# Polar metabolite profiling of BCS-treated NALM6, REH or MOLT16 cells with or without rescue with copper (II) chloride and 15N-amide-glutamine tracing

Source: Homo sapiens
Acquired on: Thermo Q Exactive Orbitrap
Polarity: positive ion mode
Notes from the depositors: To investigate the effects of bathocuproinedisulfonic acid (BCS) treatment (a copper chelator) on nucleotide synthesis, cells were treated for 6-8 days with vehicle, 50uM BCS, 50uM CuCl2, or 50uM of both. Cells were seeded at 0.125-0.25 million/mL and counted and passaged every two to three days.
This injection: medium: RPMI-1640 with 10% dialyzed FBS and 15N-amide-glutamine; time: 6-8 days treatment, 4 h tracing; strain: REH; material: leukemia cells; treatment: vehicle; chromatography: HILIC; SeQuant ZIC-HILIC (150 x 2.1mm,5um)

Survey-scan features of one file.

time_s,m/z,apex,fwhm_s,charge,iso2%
254,119.082,4.8e5,17,-,-
254,258.073,3.9e5,51,-,-
254,137.059,3.5e5,23,-,-
254,482.051,2.3e5,17,-,-
254,414.028,1.8e5,12,-,-
254,181.072,1.6e5,7,-,-
254,100.087,1.6e5,30,-,-
254,449.980,1.4e5,12,-,-
254,257.187,1.1e5,12,-,-
254,86.084,1.1e5,13,-,-
255,157.097,4.5e5,35,-,-
255,191.093,1.8e5,78,-,-
255,286.091,1.4e5,49,-,-
255,130.159,1.3e5,32,-,-
255,172.072,1.3e5,28,-,-
255,236.114,1.3e5,13,-,-
255,283.092,1.2e5,33,-,-
255,815.631,1.0e5,12,-,-
257,125.071,9.4e5,149,-,-
257,540.039,1.2e5,14,-,-
257,398.975,9.1e4,16,-,-
258,445.952,3.2e5,22,-,-
258,199.072,1.4e5,39,-,-
258,201.051,1.0e5,9,-,-
260,217.082,2.3e5,29,-,-
260,127.039,1.9e5,42,-,-
260,88.022,9.9e4,7,-,-
260,492.985,7.5e4,13,-,-
261,442.037,2.1e5,32,-,-
261,150.027,1.0e5,29,-,-
261,163.112,1.0e5,28,-,-
261,123.075,8.1e4,10,-,-
263,229.199,1.1e5,43,-,-
263,312.114,9.1e4,12,-,-
264,258.060,1.2e5,39,-,-
264,295.048,1.2e5,30,-,-
264,290.240,1.0e5,29,-,-
264,355.004,9.4e4,7,-,-
264,102.091,8.4e4,30,-,-
266,156.066,4.5e5,108,-,-
